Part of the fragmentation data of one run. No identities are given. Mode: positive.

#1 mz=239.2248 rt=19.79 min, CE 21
102.1277 (999) | 146.9668 (71)

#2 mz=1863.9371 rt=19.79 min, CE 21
163.8287 (741) | 312.9464 (782) | 341.3478 (772) | 1080.0535 (999)

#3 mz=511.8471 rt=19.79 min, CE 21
120.8299 (879) | 131.9585 (780) | 143.5581 (865) | 146.6279 (999) | 152.2386 (793) | 165.1758 (914) | 337.6227 (846) | 460.9497 (844)

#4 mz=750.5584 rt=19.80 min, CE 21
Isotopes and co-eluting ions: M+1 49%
88.1120 (999) | 750.5581 (554)

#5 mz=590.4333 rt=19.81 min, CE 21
68.8878 (125) | 102.1278 (999) | 150.0314 (142) | 152.0347 (125) | 219.2752 (136) | 242.0009 (150) | 487.4977 (127) | 590.4314 (312)

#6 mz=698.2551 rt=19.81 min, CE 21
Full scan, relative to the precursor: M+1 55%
102.1279 (171) | 123.1397 (172) | 143.9425 (187) | 149.0449 (191) | 221.0845 (310) | 225.0422 (248) | 239.0946 (359) | 295.1040 (241) | 298.0005 (161) | 369.1218 (200) | 380.6815 (161) | 451.6718 (169) | 662.9579 (160) | 685.7593 (178) | 698.2517 (999)

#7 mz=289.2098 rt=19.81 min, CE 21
53.9928 (102) | 72.0640 (102) | 88.1121 (999) | 95.1127 (110) | 141.9810 (103) | 175.8576 (96) | 186.1155 (97) | 202.0897 (178) | 203.0703 (91)

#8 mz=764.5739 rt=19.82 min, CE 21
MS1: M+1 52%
102.1277 (999) | 764.5740 (369)

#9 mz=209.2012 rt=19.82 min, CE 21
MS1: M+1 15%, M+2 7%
149.0233 (41) | 167.0337 (7) | 209.2011 (999)

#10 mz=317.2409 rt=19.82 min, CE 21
56.8905 (79) | 68.8810 (80) | 102.1277 (999) | 178.0125 (99) | 213.7856 (79) | 288.2780 (87)

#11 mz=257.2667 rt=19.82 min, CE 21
57.8944 (10) | 58.9259 (9) | 94.9103 (11) | 103.9730 (9) | 141.9892 (9) | 194.0097 (13) | 195.0126 (31) | 196.0056 (24) | 257.2668 (999)

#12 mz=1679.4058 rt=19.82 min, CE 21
152.4112 (807) | 154.3440 (814) | 236.0879 (836) | 263.7318 (731) | 298.2849 (799) | 482.8407 (803) | 759.8970 (937) | 1190.9113 (728) | 1203.1177 (858) | 1347.5474 (999)

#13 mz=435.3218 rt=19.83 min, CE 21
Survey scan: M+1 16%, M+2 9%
119.1373 (313) | 123.9069 (329) | 260.9637 (299) | 375.3672 (322) | 435.3266 (999)

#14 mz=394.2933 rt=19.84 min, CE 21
50.9276 (735) | 82.9417 (628) | 95.1210 (643) | 95.9346 (580) | 103.9500 (695) | 149.0233 (683) | 162.9252 (611) | 188.9964 (668) | 209.1171 (999) | 225.8033 (682) | 260.7944 (657) | 331.3873 (644) | 394.2977 (820)

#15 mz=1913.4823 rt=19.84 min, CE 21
169.6606 (777) | 254.9938 (999) | 263.4622 (880) | 290.0613 (945) | 295.5753 (807) | 460.7780 (841) | 592.7824 (910) | 723.2040 (917) | 1732.0927 (944) | 1736.8646 (907)

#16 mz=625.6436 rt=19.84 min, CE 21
88.1121 (999) | 96.8762 (183) | 201.0838 (188) | 343.9302 (204) | 498.0085 (235) | 513.2542 (279) | 625.6352 (564)

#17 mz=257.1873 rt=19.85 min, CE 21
126.1105 (11) | 153.0889 (9) | 195.0124 (26) | 257.1874 (999)

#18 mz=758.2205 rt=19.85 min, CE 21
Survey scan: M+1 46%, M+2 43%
149.0452 (88) | 167.0555 (39) | 172.9928 (32) | 185.8067 (31) | 211.0262 (33) | 221.0843 (61) | 225.0430 (46) | 239.0953 (83) | 278.9976 (42) | 281.0512 (173) | 299.0619 (299) | 341.0176 (71) | 355.0699 (127) | 359.0291 (206) | 415.0368 (165) | 429.0896 (138) | 503.1083 (93) | 758.2211 (999)

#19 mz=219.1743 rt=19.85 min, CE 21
55.9751 (23) | 102.9220 (24) | 103.8902 (28) | 135.0301 (26) | 219.1743 (999)

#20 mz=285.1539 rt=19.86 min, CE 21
116.9660 (383) | 150.9141 (69) | 159.0130 (386) | 201.0601 (397) | 241.0915 (306) | 243.1068 (631) | 285.1538 (999)

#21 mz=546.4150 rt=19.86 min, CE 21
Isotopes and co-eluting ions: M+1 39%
64.9774 (790) | 91.0011 (412) | 127.8535 (569) | 143.8518 (406) | 156.1385 (999) | 158.9635 (479) | 397.0895 (394) | 492.0061 (502) | 528.8711 (446)

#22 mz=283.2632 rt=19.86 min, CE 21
50.9178 (61) | 89.0595 (84) | 120.0497 (52) | 133.0861 (60) | 191.9874 (65) | 202.0665 (116) | 202.7734 (53) | 227.8337 (56) | 227.9448 (58) | 283.2628 (999)

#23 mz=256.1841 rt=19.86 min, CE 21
125.1073 (7) | 194.0093 (43) | 256.1841 (999)

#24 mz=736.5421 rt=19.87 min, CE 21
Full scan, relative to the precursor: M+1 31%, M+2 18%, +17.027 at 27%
102.1280 (31) | 104.8938 (28) | 161.0774 (33) | 265.1915 (33) | 325.9205 (32) | 327.1195 (30) | 474.0365 (30) | 489.5391 (29) | 551.3266 (84) | 607.3915 (96) | 660.9040 (36) | 663.4535 (120) | 736.5416 (999)

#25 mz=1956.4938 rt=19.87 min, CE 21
211.7529 (949) | 356.5544 (848) | 376.6505 (828) | 686.9984 (993) | 735.2503 (931) | 1367.6869 (999)

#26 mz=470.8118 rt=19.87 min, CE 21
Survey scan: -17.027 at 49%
69.0643 (458) | 74.0549 (445) | 80.9475 (426) | 134.9789 (450) | 142.1867 (452) | 272.7578 (470) | 306.1321 (546) | 355.3329 (470) | 363.7890 (999) | 376.8260 (456)

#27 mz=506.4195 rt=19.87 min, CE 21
102.1279 (441) | 116.1069 (999) | 294.2058 (518) | 298.9605 (474) | 345.7443 (484) | 357.9366 (432) | 420.8192 (446)

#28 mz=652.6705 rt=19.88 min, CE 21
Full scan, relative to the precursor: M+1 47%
88.1121 (999) | 111.8818 (75) | 202.9349 (71) | 308.0536 (76) | 397.6521 (72) | 442.2746 (77) | 453.8002 (91) | 565.5714 (93) | 579.2269 (80) | 650.7824 (87) | 652.6699 (289)

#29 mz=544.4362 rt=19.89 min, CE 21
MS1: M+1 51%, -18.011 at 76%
64.9628 (928) | 96.8725 (893) | 116.1336 (896) | 151.0379 (797) | 158.9638 (990) | 227.0833 (909) | 483.3016 (999)

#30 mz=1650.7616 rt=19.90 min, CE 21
231.8691 (877) | 273.0621 (773) | 279.4815 (893) | 320.9692 (925) | 378.5722 (737) | 805.2715 (839) | 863.9525 (763) | 1274.9474 (999) | 1590.4237 (880)

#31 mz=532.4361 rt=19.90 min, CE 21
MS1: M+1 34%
58.9682 (388) | 142.1226 (999) | 349.7625 (506) | 448.8530 (382) | 471.5763 (368)

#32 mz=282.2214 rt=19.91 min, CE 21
58.1118 (44) | 102.3195 (48) | 102.9543 (46) | 130.5851 (41) | 132.2072 (41) | 162.6298 (44) | 172.7049 (40) | 282.2217 (999)

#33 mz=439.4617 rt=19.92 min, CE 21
58.0167 (903) | 67.9376 (917) | 117.0594 (975) | 164.8650 (963) | 398.9768 (999)

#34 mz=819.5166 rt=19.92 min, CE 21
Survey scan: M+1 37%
104.0416 (718) | 156.1751 (999) | 162.1360 (637) | 163.8654 (602) | 184.0031 (532) | 572.0315 (642) | 597.8000 (673) | 621.9355 (579)

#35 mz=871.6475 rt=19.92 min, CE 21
92.8849 (123) | 103.8559 (127) | 113.9015 (117) | 209.2013 (999) | 308.7630 (136) | 355.3937 (119) | 720.5945 (133) | 750.1240 (137) | 865.5365 (138)

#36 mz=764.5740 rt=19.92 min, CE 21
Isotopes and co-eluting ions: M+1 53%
102.1276 (999) | 103.1311 (421) | 134.1750 (141) | 159.1253 (136) | 227.1608 (138) | 486.0131 (145)

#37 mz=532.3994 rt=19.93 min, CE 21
66.0354 (258) | 142.1225 (999) | 151.0248 (311) | 181.8313 (254) | 341.1285 (243)

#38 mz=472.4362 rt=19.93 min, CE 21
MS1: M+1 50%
102.1279 (999) | 108.9362 (436) | 136.8308 (349) | 370.6678 (401) | 413.6986 (351) | 414.8926 (350) | 453.8820 (374)

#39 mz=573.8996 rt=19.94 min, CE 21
72.9535 (715) | 80.9478 (885) | 93.9181 (763) | 100.0232 (800) | 102.1276 (999) | 233.0540 (746) | 269.9018 (783) | 288.1343 (749) | 534.7495 (804)

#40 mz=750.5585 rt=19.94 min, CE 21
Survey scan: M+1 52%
88.1120 (999) | 750.5581 (524)

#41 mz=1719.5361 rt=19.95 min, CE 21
219.0883 (818) | 332.4392 (905) | 361.3762 (846) | 392.1026 (849) | 488.4880 (880) | 786.9037 (999) | 863.4791 (807)

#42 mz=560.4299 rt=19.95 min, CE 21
133.8456 (465) | 140.0488 (399) | 158.9638 (422) | 170.1542 (999) | 202.0898 (744) | 231.9666 (384) | 319.2904 (422) | 402.9887 (470) | 512.3928 (434)

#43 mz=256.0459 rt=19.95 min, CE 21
125.1071 (128) | 194.0092 (628) | 256.0460 (999)

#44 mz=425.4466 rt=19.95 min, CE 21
54.9330 (539) | 67.9716 (440) | 225.1142 (494) | 315.0063 (539) | 365.7902 (999) | 383.8010 (536)

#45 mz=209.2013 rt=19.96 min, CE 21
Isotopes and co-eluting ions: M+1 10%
149.0232 (35) | 209.2010 (999)

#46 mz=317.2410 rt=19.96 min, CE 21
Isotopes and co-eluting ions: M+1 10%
102.1277 (999) | 239.3029 (91) | 255.9844 (74) | 287.9178 (70)

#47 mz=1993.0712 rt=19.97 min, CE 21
277.1382 (909) | 311.6451 (951) | 407.8825 (790) | 867.2269 (881) | 1021.2097 (999) | 1818.1198 (910)

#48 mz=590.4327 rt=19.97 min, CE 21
102.1276 (999) | 142.0591 (119) | 215.2382 (133) | 267.1797 (130) | 528.1049 (129) | 590.4313 (283)

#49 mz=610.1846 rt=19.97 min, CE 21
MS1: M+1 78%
74.0965 (201) | 148.9348 (113) | 153.1607 (114) | 221.0845 (210) | 239.0938 (126) | 299.0642 (142) | 355.0695 (999) | 370.2969 (130) | 610.1830 (942)

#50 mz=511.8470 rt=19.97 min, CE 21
167.1993 (812) | 177.1116 (724) | 327.2036 (999) | 367.1353 (949) | 391.3333 (827) | 446.9771 (795) | 459.6634 (732) | 469.8023 (823)

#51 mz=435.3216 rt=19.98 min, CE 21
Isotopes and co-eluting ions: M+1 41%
55.9302 (279) | 184.0851 (321) | 251.0033 (322) | 340.9423 (385) | 435.3246 (999)

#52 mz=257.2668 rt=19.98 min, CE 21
54.0619 (9) | 57.0089 (9) | 62.0185 (9) | 127.9706 (10) | 195.0127 (18) | 196.0053 (11) | 257.2669 (999)

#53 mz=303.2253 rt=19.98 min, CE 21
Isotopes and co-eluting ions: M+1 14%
102.1276 (999) | 110.9737 (68) | 224.2449 (72) | 248.1677 (80)

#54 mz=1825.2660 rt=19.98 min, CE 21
186.7258 (759) | 187.7741 (771) | 202.4909 (694) | 230.0065 (644) | 263.9539 (731) | 277.3606 (785) | 292.2459 (687) | 485.0388 (742) | 704.7745 (657) | 849.7886 (999) | 881.0047 (758) | 1440.5132 (875)

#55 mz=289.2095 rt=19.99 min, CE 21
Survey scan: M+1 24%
88.1120 (999) | 99.1370 (77) | 121.1582 (71) | 184.1468 (86)

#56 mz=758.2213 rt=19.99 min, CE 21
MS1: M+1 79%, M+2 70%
149.0448 (85) | 221.0843 (68) | 239.0947 (62) | 244.2618 (28) | 281.0506 (167) | 299.0613 (224) | 334.1187 (30) | 341.0176 (97) | 355.0703 (119) | 359.0285 (108) | 415.0358 (145) | 429.0897 (116) | 503.1067 (99) | 758.2214 (999)

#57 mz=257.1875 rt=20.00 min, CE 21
71.0965 (8) | 130.9820 (13) | 195.0125 (33) | 196.0052 (14) | 257.1874 (999)

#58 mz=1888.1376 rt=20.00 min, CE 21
157.1282 (775) | 172.0984 (788) | 213.4072 (793) | 233.9481 (998) | 642.3404 (860) | 1099.9073 (999) | 1433.0626 (997)

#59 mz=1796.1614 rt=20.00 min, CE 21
165.6493 (765) | 169.1496 (802) | 334.9683 (816) | 543.2629 (908) | 630.2396 (790) | 772.9489 (923) | 880.7023 (999) | 1571.0365 (887) | 1647.7197 (832)

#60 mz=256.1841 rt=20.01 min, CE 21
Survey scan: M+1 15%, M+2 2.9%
125.1073 (8) | 174.1057 (6) | 194.0092 (43) | 256.1840 (999)

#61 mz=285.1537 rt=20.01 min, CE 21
64.0409 (93) | 64.0618 (94) | 79.9031 (92) | 116.9661 (428) | 121.1612 (98) | 159.0133 (596) | 163.1666 (93) | 201.0600 (475) | 241.0915 (196) | 243.1070 (941) | 285.1539 (999)

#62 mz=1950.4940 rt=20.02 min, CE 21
263.1637 (927) | 370.9113 (835) | 495.9086 (783) | 628.4374 (796) | 985.8745 (891) | 1187.0107 (865) | 1409.8732 (999) | 1749.9359 (952)

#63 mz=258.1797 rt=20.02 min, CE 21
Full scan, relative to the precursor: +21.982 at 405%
72.9850 (38) | 93.9962 (32) | 99.0989 (30) | 120.8795 (37) | 173.8219 (35) | 194.8028 (30) | 196.0054 (110) | 258.1787 (999)

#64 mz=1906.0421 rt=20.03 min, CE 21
169.6086 (635) | 186.4040 (614) | 202.0898 (999) | 206.2638 (712) | 207.5989 (579) | 214.9540 (675) | 270.4504 (719) | 270.9308 (794) | 318.8870 (645) | 503.9107 (719) | 559.5166 (635) | 853.7496 (814) | 917.7790 (689) | 1052.7931 (850) | 1678.0302 (998)

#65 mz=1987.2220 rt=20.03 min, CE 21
217.0236 (728) | 229.9110 (821) | 371.4439 (721) | 419.0628 (689) | 450.5419 (673) | 585.2135 (829) | 586.6569 (715) | 661.5356 (748) | 753.4889 (748) | 1089.8446 (817) | 1964.0295 (999)

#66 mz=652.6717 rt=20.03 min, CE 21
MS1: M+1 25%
88.1121 (999) | 225.8787 (77) | 402.9542 (87) | 471.0419 (85) | 637.9555 (89) | 652.6720 (435)

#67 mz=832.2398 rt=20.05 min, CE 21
130.1456 (229) | 170.1902 (329) | 281.0518 (415) | 299.0632 (280) | 355.0708 (999) | 356.0698 (805)

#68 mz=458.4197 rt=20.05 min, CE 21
67.9897 (637) | 88.1122 (999) | 175.9877 (723) | 260.8488 (743) | 274.2030 (648) | 307.8744 (790)

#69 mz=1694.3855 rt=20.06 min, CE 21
202.0665 (999) | 226.4560 (505) | 292.1048 (525) | 333.0942 (495) | 356.3276 (437) | 357.3174 (545) | 391.6727 (428) | 392.5840 (470) | 918.5236 (511)

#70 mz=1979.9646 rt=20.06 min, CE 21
152.4811 (877) | 198.1852 (999) | 217.7700 (895) | 268.5061 (795) | 360.5512 (894) | 365.0257 (789) | 373.5413 (867) | 400.4192 (918) | 440.3480 (839) | 549.3206 (828) | 1000.8712 (952) | 1222.4187 (904) | 1241.7831 (954) | 1732.4377 (952)

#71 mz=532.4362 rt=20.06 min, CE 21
142.1225 (999) | 203.0851 (760) | 314.2755 (196) | 500.0887 (213)

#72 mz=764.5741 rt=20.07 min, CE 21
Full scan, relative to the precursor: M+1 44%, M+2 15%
102.1276 (999) | 764.5739 (366)

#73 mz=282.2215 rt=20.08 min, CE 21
77.9921 (42) | 160.1495 (43) | 184.9688 (44) | 199.8872 (49) | 266.8998 (41) | 282.2218 (999)

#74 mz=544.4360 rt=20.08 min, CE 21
140.8572 (647) | 158.9646 (699) | 224.0199 (880) | 227.0829 (999) | 297.2638 (634) | 376.9202 (808) | 539.8221 (634)

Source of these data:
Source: Homo sapiens; human cytomegalovirus
Instrument: Thermo Orbitrap Exploris 240
Preparation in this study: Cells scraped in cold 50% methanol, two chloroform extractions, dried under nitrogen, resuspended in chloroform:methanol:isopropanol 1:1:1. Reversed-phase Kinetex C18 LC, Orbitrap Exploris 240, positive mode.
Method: positive mode, reversed phase C18
Treatment: HCMV infection with vehicle (water)
Strain: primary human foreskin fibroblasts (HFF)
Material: cultured primary fibroblast cells
Time: 72 hours post infection
Dataset: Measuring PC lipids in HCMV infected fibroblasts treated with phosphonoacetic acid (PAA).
